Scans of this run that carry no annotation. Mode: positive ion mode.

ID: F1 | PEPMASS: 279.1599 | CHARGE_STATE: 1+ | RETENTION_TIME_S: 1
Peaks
'149.023': 100,
'180.894': 3,
'229.923': 11,
'239.921': 8,
'261.221': 3
//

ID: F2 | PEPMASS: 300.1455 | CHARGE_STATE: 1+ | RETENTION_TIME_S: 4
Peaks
'94.936': 9,
'107.128': 14,
'138.044': 11,
'159.182': 17,
'184.174': 9,
'184.901': 10,
'198.242': 11,
'211.134': 23,
'214.986': 18,
'218.068': 25,
'237.881': 9,
'242.089': 38,
'253.304': 19,
'255.247': 28,
'264.320': 9,
'265.241': 10,
'269.191': 10,
'272.697': 23,
'280.748': 20,
'282.355': 56,
'283.193': 100,
'283.804': 12
//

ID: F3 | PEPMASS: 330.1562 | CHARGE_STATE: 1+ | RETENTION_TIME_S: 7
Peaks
'128.882': 20,
'145.096': 23,
'165.005': 14,
'183.140': 18,
'186.088': 95,
'187.126': 15,
'188.108': 12,
'207.217': 54,
'211.067': 45,
'245.027': 30,
'256.243': 14,
'269.333': 13,
'270.297': 27,
'272.131': 13,
'272.975': 18,
'288.741': 16,
'295.287': 15,
'299.253': 13,
'311.356': 40,
'312.215': 100,
'313.125': 65,
'320.998': 12
//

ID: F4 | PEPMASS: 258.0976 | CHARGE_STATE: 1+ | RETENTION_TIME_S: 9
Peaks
'88.093': 6,
'110.070': 21,
'141.101': 9,
'147.108': 7,
'173.099': 5,
'186.227': 16,
'197.209': 20,
'198.108': 33,
'214.265': 6,
'216.167': 18,
'217.210': 4,
'239.125': 28,
'240.219': 78,
'241.071': 100,
'242.955': 7
//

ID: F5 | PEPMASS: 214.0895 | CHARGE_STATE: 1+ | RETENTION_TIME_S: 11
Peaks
'58.043': 6,
'109.022': 12,
'111.108': 4,
'114.082': 14,
'128.055': 13,
'146.019': 16,
'147.140': 6,
'153.085': 5,
'154.102': 11,
'156.128': 6,
'157.941': 8,
'166.964': 10,
'168.174': 6,
'172.081': 16,
'173.030': 23,
'178.214': 8,
'186.022': 11,
'197.039': 100
//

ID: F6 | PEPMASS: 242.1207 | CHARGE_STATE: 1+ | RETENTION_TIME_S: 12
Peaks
'86.044': 5,
'121.131': 11,
'123.022': 8,
'140.953': 32,
'144.018': 10,
'145.024': 8,
'156.994': 70,
'181.180': 31,
'182.035': 30,
'200.140': 10,
'205.215': 10,
'207.151': 5,
'208.102': 11,
'214.216': 10,
'223.260': 52,
'224.250': 100,
'225.136': 16
//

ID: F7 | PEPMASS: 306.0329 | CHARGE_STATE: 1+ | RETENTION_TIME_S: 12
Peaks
'120.982': 17,
'138.993': 27,
'148.988': 13,
'164.921': 5,
'226.886': 2,
'247.979': 2,
'265.990': 7,
'275.987': 3,
'288.022': 2,
'306.033': 100
//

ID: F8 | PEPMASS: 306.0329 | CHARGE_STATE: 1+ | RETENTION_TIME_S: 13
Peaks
'124.036': 9,
'128.112': 21,
'172.936': 9,
'175.187': 12,
'207.856': 10,
'220.990': 12,
'233.938': 8,
'241.846': 10,
'246.106': 11,
'248.040': 9,
'248.971': 27,
'250.098': 10,
'259.251': 20,
'269.979': 25,
'270.995': 8,
'272.039': 38,
'277.270': 29,
'278.826': 20,
'284.042': 11,
'287.128': 100,
'288.105': 76,
'288.997': 22
//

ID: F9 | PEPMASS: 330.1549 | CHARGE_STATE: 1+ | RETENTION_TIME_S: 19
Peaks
'132.858': 13,
'145.119': 30,
'165.151': 11,
'168.076': 10,
'177.119': 10,
'186.097': 100,
'187.114': 35,
'188.111': 9,
'196.233': 11,
'210.966': 29,
'244.980': 40,
'252.035': 12,
'256.275': 12,
'258.057': 47,
'272.131': 27,
'287.969': 22,
'294.088': 13,
'295.158': 14,
'303.070': 16,
'311.357': 13,
'312.232': 80,
'313.171': 79
//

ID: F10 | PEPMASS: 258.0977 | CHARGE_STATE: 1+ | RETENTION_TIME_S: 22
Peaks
'108.075': 6,
'146.992': 7,
'154.187': 5,
'171.113': 13,
'172.826': 3,
'182.002': 8,
'185.181': 12,
'186.094': 23,
'194.071': 4,
'198.004': 13,
'200.119': 14,
'202.145': 11,
'217.002': 15,
'223.139': 16,
'226.056': 13,
'231.018': 17,
'239.092': 28,
'240.169': 100,
'241.143': 69
//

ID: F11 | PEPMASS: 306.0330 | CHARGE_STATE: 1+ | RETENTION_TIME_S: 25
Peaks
'120.982': 19,
'138.993': 26,
'148.988': 14,
'164.921': 5,
'226.885': 2,
'247.979': 2,
'265.990': 6,
'275.986': 4,
'288.023': 2,
'306.033': 100
//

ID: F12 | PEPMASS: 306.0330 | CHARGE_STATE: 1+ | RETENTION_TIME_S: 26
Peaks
'121.054': 13,
'139.916': 14,
'149.150': 27,
'161.162': 15,
'207.221': 40,
'208.027': 15,
'210.169': 43,
'220.849': 23,
'235.193': 12,
'238.001': 13,
'242.202': 14,
'245.225': 27,
'246.063': 19,
'251.246': 18,
'260.282': 20,
'262.124': 20,
'263.100': 41,
'263.988': 20,
'279.110': 12,
'287.145': 49,
'288.263': 100,
'289.308': 82
//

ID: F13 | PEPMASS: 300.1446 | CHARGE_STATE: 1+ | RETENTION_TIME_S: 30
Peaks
'124.107': 6,
'153.185': 5,
'202.960': 4,
'210.151': 10,
'215.057': 11,
'220.084': 8,
'224.154': 6,
'234.826': 6,
'237.989': 7,
'239.034': 4,
'239.825': 5,
'241.154': 10,
'242.084': 7,
'243.255': 11,
'254.008': 7,
'258.291': 9,
'258.958': 7,
'263.834': 8,
'265.102': 19,
'282.161': 59,
'283.111': 100,
'283.833': 5
//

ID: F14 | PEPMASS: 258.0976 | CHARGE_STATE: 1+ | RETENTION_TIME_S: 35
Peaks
'83.053': 8,
'106.098': 11,
'110.939': 14,
'141.051': 8,
'142.896': 6,
'153.186': 15,
'159.157': 16,
'168.009': 15,
'172.866': 7,
'180.210': 6,
'198.096': 9,
'201.877': 7,
'211.992': 20,
'215.222': 6,
'226.200': 70,
'229.003': 5,
'239.144': 34,
'240.007': 69,
'241.134': 100
//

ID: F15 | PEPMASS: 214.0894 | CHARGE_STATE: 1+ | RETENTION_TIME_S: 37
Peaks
'71.009': 7,
'88.124': 25,
'108.128': 7,
'123.111': 8,
'126.097': 3,
'145.112': 4,
'147.108': 10,
'149.109': 3,
'150.138': 4,
'154.090': 27,
'158.118': 36,
'171.157': 12,
'172.205': 13,
'177.953': 5,
'184.012': 9,
'196.192': 100,
'197.179': 17
//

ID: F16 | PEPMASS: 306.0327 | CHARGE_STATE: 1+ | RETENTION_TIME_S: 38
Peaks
'120.982': 18,
'138.993': 27,
'148.988': 13,
'164.921': 5,
'226.887': 2,
'247.979': 1,
'265.990': 6,
'275.986': 4,
'288.022': 2,
'306.033': 100
//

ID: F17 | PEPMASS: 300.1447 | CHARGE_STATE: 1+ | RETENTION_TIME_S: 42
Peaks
'113.018': 6,
'152.099': 9,
'168.045': 10,
'182.236': 26,
'185.177': 21,
'187.098': 19,
'189.212': 5,
'199.995': 15,
'217.242': 9,
'225.260': 18,
'233.071': 8,
'242.297': 11,
'252.207': 11,
'254.235': 6,
'258.165': 14,
'259.058': 7,
'263.129': 7,
'264.736': 23,
'267.103': 8,
'282.317': 92,
'283.214': 100,
'283.880': 14
//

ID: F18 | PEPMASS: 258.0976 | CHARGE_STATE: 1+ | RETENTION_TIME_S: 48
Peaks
'111.113': 15,
'143.109': 13,
'168.181': 20,
'172.997': 66,
'186.139': 31,
'187.181': 14,
'197.036': 5,
'197.991': 36,
'200.106': 21,
'201.172': 16,
'208.107': 17,
'212.194': 12,
'214.105': 18,
'217.176': 34,
'223.022': 23,
'225.156': 17,
'230.013': 7,
'239.188': 95,
'240.095': 55,
'241.095': 100
//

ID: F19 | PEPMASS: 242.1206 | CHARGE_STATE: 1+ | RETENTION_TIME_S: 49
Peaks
'81.012': 6,
'152.088': 8,
'157.030': 12,
'160.154': 6,
'172.177': 4,
'179.024': 6,
'182.205': 100,
'183.023': 5,
'197.115': 25,
'201.080': 4,
'223.112': 11,
'224.207': 58,
'225.154': 57
//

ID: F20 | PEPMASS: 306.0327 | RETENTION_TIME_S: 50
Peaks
'120.982': 8,
'138.993': 11,
'148.988': 6,
'164.921': 3,
'226.886': 1,
'247.979': 1,
'265.990': 3,
'275.986': 1,
'288.021': 1,
'306.033': 100
//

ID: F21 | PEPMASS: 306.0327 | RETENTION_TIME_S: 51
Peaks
'80.997': 24,
'143.051': 14,
'145.033': 13,
'179.194': 21,
'207.172': 24,
'208.241': 30,
'210.134': 12,
'221.028': 50,
'235.200': 18,
'237.147': 25,
'243.195': 17,
'245.831': 59,
'252.829': 19,
'259.225': 35,
'260.048': 18,
'262.024': 24,
'263.073': 30,
'263.963': 17,
'279.041': 17,
'287.249': 20,
'288.101': 100,
'289.179': 69
//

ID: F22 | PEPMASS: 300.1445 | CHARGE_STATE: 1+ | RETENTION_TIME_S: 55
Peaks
'128.981': 13,
'143.154': 6,
'147.022': 7,
'180.106': 11,
'184.153': 5,
'184.897': 6,
'199.245': 10,
'199.976': 6,
'203.191': 5,
'207.765': 5,
'222.218': 6,
'232.124': 6,
'235.935': 8,
'241.296': 7,
'255.775': 12,
'259.122': 6,
'264.143': 8,
'270.240': 6,
'272.300': 7,
'281.280': 6,
'282.212': 63,
'283.228': 100
//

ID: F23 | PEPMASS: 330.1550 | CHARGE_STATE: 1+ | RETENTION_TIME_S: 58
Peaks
'121.035': 11,
'145.115': 40,
'146.109': 17,
'181.139': 28,
'186.039': 80,
'187.115': 43,
'200.136': 15,
'207.020': 60,
'211.051': 54,
'244.748': 33,
'247.851': 16,
'254.173': 14,
'261.181': 10,
'269.283': 22,
'270.205': 21,
'282.123': 17,
'286.231': 13,
'288.947': 17,
'312.094': 44,
'313.189': 100,
'316.268': 20,
'320.727': 28
//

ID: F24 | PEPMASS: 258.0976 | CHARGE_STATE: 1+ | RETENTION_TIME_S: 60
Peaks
'104.101': 11,
'186.104': 29,
'192.192': 5,
'198.106': 32,
'211.189': 5,
'214.926': 10,
'216.165': 9,
'222.067': 6,
'223.086': 7,
'230.208': 11,
'239.237': 45,
'240.121': 50,
'241.205': 100,
'248.807': 18
//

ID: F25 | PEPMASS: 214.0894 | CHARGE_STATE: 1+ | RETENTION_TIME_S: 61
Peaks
'114.079': 6,
'132.061': 11,
'158.118': 27,
'168.209': 31,
'170.138': 9,
'170.962': 7,
'172.057': 27,
'177.990': 10,
'195.192': 5,
'196.192': 100,
'197.133': 13
//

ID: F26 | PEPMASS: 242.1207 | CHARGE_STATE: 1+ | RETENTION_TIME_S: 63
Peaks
'106.011': 6,
'112.055': 7,
'114.148': 6,
'122.153': 7,
'123.119': 7,
'139.096': 3,
'142.124': 7,
'156.912': 26,
'167.153': 6,
'170.097': 16,
'178.232': 14,
'182.087': 100,
'183.142': 9,
'198.058': 25,
'200.052': 17,
'225.165': 49
//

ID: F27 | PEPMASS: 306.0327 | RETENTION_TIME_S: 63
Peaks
'120.982': 9,
'138.993': 12,
'148.988': 6,
'164.922': 3,
'220.970': 1,
'226.886': 1,
'247.978': 1,
'265.990': 3,
'275.986': 1,
'288.020': 1,
'306.033': 100
//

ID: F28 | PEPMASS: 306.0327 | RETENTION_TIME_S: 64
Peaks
'96.957': 8,
'144.970': 8,
'147.120': 15,
'151.037': 29,
'178.961': 8,
'188.972': 12,
'201.191': 26,
'206.191': 9,
'208.071': 15,
'211.270': 17,
'220.878': 100,
'243.075': 27,
'245.869': 18,
'248.127': 25,
'249.058': 8,
'259.186': 11,
'264.103': 53,
'264.915': 10,
'274.018': 23,
'287.180': 68,
'288.042': 82,
'288.980': 15
//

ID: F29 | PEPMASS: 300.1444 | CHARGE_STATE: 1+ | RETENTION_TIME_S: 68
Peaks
'106.031': 11,
'158.017': 14,
'167.865': 9,
'169.176': 10,
'184.054': 12,
'184.902': 6,
'224.847': 5,
'231.232': 7,
'232.229': 6,
'240.003': 21,
'242.007': 16,
'242.979': 35,
'244.044': 11,
'252.286': 6,
'255.202': 11,
'256.119': 14,
'257.196': 10,
'258.179': 6,
'263.988': 28,
'265.197': 6,
'282.250': 70,
'283.168': 100
//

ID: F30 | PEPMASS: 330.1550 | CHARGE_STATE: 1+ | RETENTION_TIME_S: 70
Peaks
'128.872': 10,
'145.019': 44,
'165.095': 19,
'176.072': 11,
'186.095': 63,
'207.012': 25,
'211.026': 40,
'213.102': 12,
'223.266': 12,
'244.872': 55,
'253.184': 21,
'255.134': 27,
'267.086': 16,
'269.117': 18,
'270.154': 39,
'272.183': 24,
'286.853': 12,
'295.138': 21,
'311.284': 25,
'312.265': 66,
'313.081': 100,
'317.157': 14
//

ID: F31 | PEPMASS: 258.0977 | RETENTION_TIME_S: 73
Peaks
'127.116': 6,
'129.150': 10,
'155.173': 8,
'157.198': 9,
'171.148': 27,
'178.227': 9,
'183.084': 20,
'186.096': 30,
'196.940': 7,
'199.005': 13,
'201.920': 11,
'212.180': 34,
'213.114': 17,
'215.055': 34,
'220.118': 10,
'222.144': 17,
'223.206': 54,
'229.268': 11,
'230.181': 41,
'240.049': 47,
'241.105': 100,
'243.205': 15
//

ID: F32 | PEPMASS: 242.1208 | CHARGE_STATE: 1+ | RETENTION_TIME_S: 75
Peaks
'80.992': 8,
'113.118': 5,
'136.069': 7,
'156.132': 13,
'157.156': 21,
'166.216': 10,
'168.201': 10,
'182.175': 49,
'196.061': 12,
'196.994': 23,
'200.236': 8,
'206.116': 12,
'207.178': 15,
'214.828': 23,
'224.174': 100,
'225.129': 36
//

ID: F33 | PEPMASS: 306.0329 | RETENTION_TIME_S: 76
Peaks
'120.982': 8,
'138.993': 12,
'148.988': 6,
'164.922': 3,
'226.886': 1,
'247.979': 2,
'265.991': 2,
'275.985': 2,
'288.022': 1,
'306.033': 100
//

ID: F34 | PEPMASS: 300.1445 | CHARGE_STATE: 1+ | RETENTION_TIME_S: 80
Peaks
'81.075': 3,
'106.088': 6,
'163.190': 5,
'170.178': 5,
'177.098': 4,
'190.113': 4,
'210.203': 6,
'227.943': 3,
'237.296': 5,
'238.009': 9,
'239.242': 9,
'240.088': 6,
'250.973': 5,
'255.933': 5,
'258.247': 19,
'263.217': 8,
'264.238': 5,
'273.091': 6,
'282.113': 85,
'283.181': 100
//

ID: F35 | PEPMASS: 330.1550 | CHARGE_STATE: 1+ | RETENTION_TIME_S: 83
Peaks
'107.921': 10,
'129.062': 25,
'133.170': 10,
'186.203': 100,
'187.193': 33,
'207.131': 28,
'211.129': 39,
'227.210': 12,
'229.031': 31,
'244.975': 51,
'246.244': 15,
'248.083': 23,
'253.898': 19,
'258.226': 24,
'270.094': 50,
'271.050': 25,
'272.083': 20,
'285.266': 13,
'294.103': 18,
'312.322': 57,
'313.237': 65,
'315.675': 10
//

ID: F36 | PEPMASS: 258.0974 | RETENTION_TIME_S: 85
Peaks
'129.046': 11,
'131.120': 11,
'143.100': 11,
'145.119': 10,
'160.102': 13,
'173.075': 19,
'184.927': 20,
'198.097': 10,
'214.138': 18,
'220.103': 28,
'225.923': 7,
'234.966': 10,
'240.083': 80,
'241.192': 100
//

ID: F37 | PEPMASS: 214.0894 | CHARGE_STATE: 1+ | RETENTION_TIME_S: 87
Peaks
'85.079': 32,
'133.174': 20,
'138.151': 9,
'140.030': 6,
'142.041': 20,
'156.156': 6,
'156.943': 7,
'158.034': 35,
'177.995': 32,
'191.207': 14,
'196.134': 76,
'197.138': 100
//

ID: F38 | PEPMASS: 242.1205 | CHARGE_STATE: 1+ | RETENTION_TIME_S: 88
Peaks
'104.040': 14,
'142.006': 16,
'156.956': 21,
'169.211': 13,
'170.086': 8,
'171.153': 10,
'174.952': 10,
'181.142': 10,
'182.173': 52,
'183.234': 7,
'194.116': 11,
'195.102': 19,
'196.097': 22,
'197.064': 7,
'198.193': 27,
'200.117': 39,
'205.263': 20,
'206.226': 30,
'224.168': 98,
'225.069': 100
//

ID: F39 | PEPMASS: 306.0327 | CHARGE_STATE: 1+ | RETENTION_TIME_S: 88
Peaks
'120.982': 17,
'138.993': 25,
'148.988': 13,
'164.922': 5,
'226.886': 3,
'247.978': 2,
'265.990': 5,
'275.986': 3,
'288.023': 2,
'306.033': 100
//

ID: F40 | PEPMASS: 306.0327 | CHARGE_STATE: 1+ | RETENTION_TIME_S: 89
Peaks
'82.927': 8,
'106.102': 20,
'138.175': 11,
'192.981': 16,
'200.231': 17,
'219.210': 11,
'221.069': 54,
'229.067': 13,
'234.137': 19,
'242.936': 12,
'245.094': 13,
'246.235': 17,
'258.094': 27,
'263.266': 9,
'263.886': 24,
'269.788': 54,
'271.153': 19,
'278.276': 17,
'279.025': 28,
'287.256': 42,
'288.114': 100,
'289.225': 17
//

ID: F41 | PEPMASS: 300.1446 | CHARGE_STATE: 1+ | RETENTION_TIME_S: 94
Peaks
'116.140': 8,
'121.134': 4,
'168.191': 5,
'175.183': 6,
'198.227': 13,
'201.111': 9,
'228.137': 9,
'240.170': 21,
'242.188': 31,
'253.037': 9,
'254.209': 11,
'258.003': 25,
'265.138': 16,
'270.202': 6,
'272.190': 9,
'282.313': 100,
'283.159': 67
//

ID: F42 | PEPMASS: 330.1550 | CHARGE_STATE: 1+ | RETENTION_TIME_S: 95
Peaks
'121.093': 18,
'139.016': 10,
'145.168': 31,
'158.083': 11,
'164.947': 12,
'181.076': 21,
'186.064': 54,
'187.171': 22,
'197.012': 11,
'207.150': 14,
'211.123': 14,
'245.019': 14,
'254.178': 12,
'258.039': 13,
'269.227': 10,
'270.072': 13,
'270.978': 35,
'272.223': 24,
'273.105': 15,
'288.864': 11,
'307.169': 13,
'313.107': 100
//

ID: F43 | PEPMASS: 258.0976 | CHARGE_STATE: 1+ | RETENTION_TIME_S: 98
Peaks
'109.090': 9,
'143.992': 7,
'146.096': 5,
'160.915': 34,
'168.120': 15,
'173.101': 9,
'183.154': 6,
'185.138': 6,
'187.158': 28,
'197.111': 30,
'200.092': 7,
'214.081': 5,
'215.104': 12,
'216.131': 10,
'217.031': 6,
'225.256': 5,
'226.083': 10,
'235.103': 6,
'239.136': 22,
'240.147': 100,
'241.120': 61,
'248.829': 10
//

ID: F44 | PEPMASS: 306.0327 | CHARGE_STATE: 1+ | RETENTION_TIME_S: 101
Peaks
'120.982': 19,
'138.993': 28,
'148.988': 14,
'164.922': 5,
'226.886': 2,
'247.977': 1,
'265.991': 7,
'275.985': 4,
'288.023': 1,
'306.033': 100
//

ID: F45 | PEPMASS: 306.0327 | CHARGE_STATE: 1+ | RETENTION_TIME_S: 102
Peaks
'99.971': 22,
'108.994': 23,
'149.114': 13,
'151.098': 25,
'161.041': 22,
'169.998': 9,
'177.100': 12,
'185.979': 14,
'208.119': 11,
'215.032': 13,
'220.992': 44,
'223.029': 13,
'232.087': 18,
'235.241': 10,
'247.879': 15,
'265.289': 11,
'270.175': 11,
'274.090': 11,
'278.918': 12,
'287.130': 32,
'288.183': 100,
'289.163': 51
//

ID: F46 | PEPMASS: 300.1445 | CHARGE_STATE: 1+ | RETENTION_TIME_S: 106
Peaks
'129.108': 5,
'138.040': 5,
'154.110': 7,
'163.186': 5,
'167.999': 11,
'175.129': 4,
'198.053': 4,
'199.197': 7,
'211.046': 4,
'223.022': 5,
'241.108': 14,
'242.150': 7,
'254.234': 17,
'256.158': 9,
'257.244': 6,
'257.880': 11,
'265.191': 9,
'268.268': 12,
'270.297': 10,
'272.213': 15,
'282.193': 48,
'283.227': 100
//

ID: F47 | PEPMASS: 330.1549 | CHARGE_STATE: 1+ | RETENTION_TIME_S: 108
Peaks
'94.049': 13,
'127.045': 9,
'145.192': 22,
'187.192': 16,
'207.155': 15,
'211.098': 28,
'215.186': 12,
'232.101': 14,
'244.927': 32,
'255.909': 9,
'256.845': 13,
'258.180': 13,
'270.158': 29,
'271.026': 16,
'272.191': 47,
'272.870': 14,
'285.056': 10,
'290.326': 10,
'294.023': 11,
'301.257': 11,
'312.280': 37,
'313.159': 100
//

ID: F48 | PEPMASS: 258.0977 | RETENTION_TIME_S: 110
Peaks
'109.128': 9,
'116.137': 11,
'121.091': 14,
'125.083': 7,
'127.124': 5,
'175.135': 9,
'180.233': 5,
'186.190': 21,
'198.016': 27,
'199.245': 11,
'213.270': 6,
'215.080': 19,
'217.052': 12,
'239.256': 9,
'240.191': 96,
'241.141': 100
//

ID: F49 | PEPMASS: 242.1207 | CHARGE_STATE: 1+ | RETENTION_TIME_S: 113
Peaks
'127.054': 18,
'164.006': 6,
'180.198': 6,
'181.092': 9,
'182.066': 73,
'196.151': 6,
'198.000': 24,
'200.887': 22,
'210.188': 6,
'211.158': 4,
'214.073': 11,
'223.176': 9,
'224.138': 100,
'225.244': 34
//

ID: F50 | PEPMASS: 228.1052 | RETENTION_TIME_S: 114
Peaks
'80.897': 5,
'115.022': 8,
'132.174': 16,
'134.049': 7,
'137.105': 7,
'165.006': 16,
'169.057': 40,
'170.187': 29,
'175.183': 5,
'182.126': 9,
'183.131': 5,
'185.217': 26,
'192.176': 22,
'193.105': 10,
'195.965': 17,
'200.050': 15,
'209.179': 15,
'210.124': 100,
'211.150': 78
//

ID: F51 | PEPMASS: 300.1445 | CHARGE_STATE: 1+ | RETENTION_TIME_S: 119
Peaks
'93.123': 5,
'157.169': 4,
'167.997': 5,
'187.227': 5,
'225.051': 12,
'226.202': 19,
'235.928': 8,
'239.277': 6,
'240.057': 15,
'240.991': 4,
'242.104': 12,
'254.085': 19,
'254.858': 10,
'258.271': 7,
'259.151': 15,
'264.090': 9,
'265.199': 6,
'270.339': 7,
'272.234': 26,
'281.347': 10,
'282.199': 81,
'283.202': 100
//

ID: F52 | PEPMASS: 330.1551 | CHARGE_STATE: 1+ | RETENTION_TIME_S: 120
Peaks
'123.142': 15,
'145.080': 22,
'186.052': 83,
'207.213': 18,
'211.061': 33,
'214.274': 15,
'226.025': 15,
'244.827': 32,
'253.982': 28,
'256.135': 17,
'257.317': 16,
'258.099': 30,
'270.246': 70,
'272.268': 38,
'283.015': 17,
'284.274': 20,
'285.241': 17,
'287.918': 35,
'293.933': 43,
'311.165': 62,
'312.201': 100,
'313.204': 77
//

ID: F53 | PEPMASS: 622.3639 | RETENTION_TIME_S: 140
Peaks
'587.303': 22,
'605.313': 100,
'613.492': 13
//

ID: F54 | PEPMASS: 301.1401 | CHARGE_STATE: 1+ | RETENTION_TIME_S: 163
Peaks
'245.078': 100
//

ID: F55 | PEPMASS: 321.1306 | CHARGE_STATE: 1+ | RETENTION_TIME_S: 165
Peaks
'136.042': 11,
'156.964': 16,
'187.123': 51,
'195.161': 33,
'201.252': 31,
'208.912': 9,
'213.224': 8,
'214.011': 9,
'215.263': 11,
'219.275': 13,
'230.112': 15,
'233.046': 11,
'253.053': 18,
'261.175': 38,
'275.167': 46,
'276.280': 28,
'276.996': 13,
'288.845': 18,
'291.173': 18,
'302.091': 76,
'303.100': 100,
'304.219': 14
//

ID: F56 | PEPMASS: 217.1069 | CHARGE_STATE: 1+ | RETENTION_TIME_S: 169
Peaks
'111.059': 10,
'129.030': 9,
'155.057': 96,
'173.067': 100,
'199.051': 99
//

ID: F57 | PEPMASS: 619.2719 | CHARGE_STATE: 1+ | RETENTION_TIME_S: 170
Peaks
'251.757': 13,
'273.783': 12,
'321.060': 100,
'406.153': 8,
'510.826': 14,
'512.053': 11,
'525.074': 18,
'546.587': 17,
'552.139': 8,
'554.118': 87,
'554.806': 27,
'558.912': 13,
'561.202': 33,
'562.235': 10,
'568.852': 63,
'575.221': 9,
'580.987': 12,
'587.054': 10,
'601.613': 39,
'602.493': 28,
'610.242': 30,
'610.943': 76
//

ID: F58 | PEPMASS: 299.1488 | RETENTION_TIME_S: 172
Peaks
'149.155': 6,
'167.134': 10,
'177.073': 4,
'199.129': 18,
'210.242': 19,
'211.160': 15,
'213.052': 11,
'215.094': 10,
'235.076': 5,
'239.161': 33,
'240.086': 4,
'243.096': 4,
'253.148': 31,
'254.295': 8,
'257.166': 27,
'263.203': 11,
'264.195': 16,
'267.103': 23,
'271.249': 34,
'280.313': 5,
'281.185': 100,
'282.124': 9
//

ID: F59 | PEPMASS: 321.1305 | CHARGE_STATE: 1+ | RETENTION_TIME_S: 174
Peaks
'89.105': 27,
'122.068': 36,
'133.106': 22,
'167.127': 11,
'177.118': 11,
'187.179': 19,
'191.040': 10,
'195.126': 42,
'247.289': 10,
'259.273': 10,
'261.098': 33,
'265.168': 18,
'272.287': 22,
'275.300': 19,
'277.304': 14,
'285.299': 18,
'289.197': 18,
'293.074': 19,
'302.360': 65,
'303.167': 100,
'304.174': 11,
'313.122': 21
//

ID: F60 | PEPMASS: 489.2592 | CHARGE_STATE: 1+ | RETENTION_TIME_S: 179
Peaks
'251.842': 4,
'407.076': 4,
'414.986': 4,
'424.136': 6,
'429.237': 5,
'431.106': 4,
'453.461': 4,
'470.386': 5,
'471.371': 20,
'472.341': 13,
'479.906': 25,
'480.854': 100
//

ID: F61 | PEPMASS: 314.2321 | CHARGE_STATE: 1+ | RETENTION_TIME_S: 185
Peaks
'85.081': 26,
'135.174': 3,
'153.143': 11,
'255.105': 100,
'296.205': 6,
'297.127': 7
//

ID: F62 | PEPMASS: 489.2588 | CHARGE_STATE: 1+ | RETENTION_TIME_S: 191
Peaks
'415.289': 8,
'416.164': 3,
'428.941': 8,
'431.129': 5,
'438.050': 4,
'453.265': 5,
'454.291': 3,
'471.321': 19,
'472.339': 11,
'473.296': 3,
'479.992': 17,
'480.937': 100
//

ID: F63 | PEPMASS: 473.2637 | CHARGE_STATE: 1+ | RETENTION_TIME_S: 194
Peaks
'315.213': 5,
'371.229': 9,
'400.770': 4,
'413.054': 5,
'415.025': 54,
'415.913': 7,
'437.312': 9,
'441.104': 6,
'454.439': 7,
'455.307': 100,
'456.300': 32,
'461.157': 4,
'464.013': 55,
'464.899': 4
//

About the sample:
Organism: Homo sapiens
Study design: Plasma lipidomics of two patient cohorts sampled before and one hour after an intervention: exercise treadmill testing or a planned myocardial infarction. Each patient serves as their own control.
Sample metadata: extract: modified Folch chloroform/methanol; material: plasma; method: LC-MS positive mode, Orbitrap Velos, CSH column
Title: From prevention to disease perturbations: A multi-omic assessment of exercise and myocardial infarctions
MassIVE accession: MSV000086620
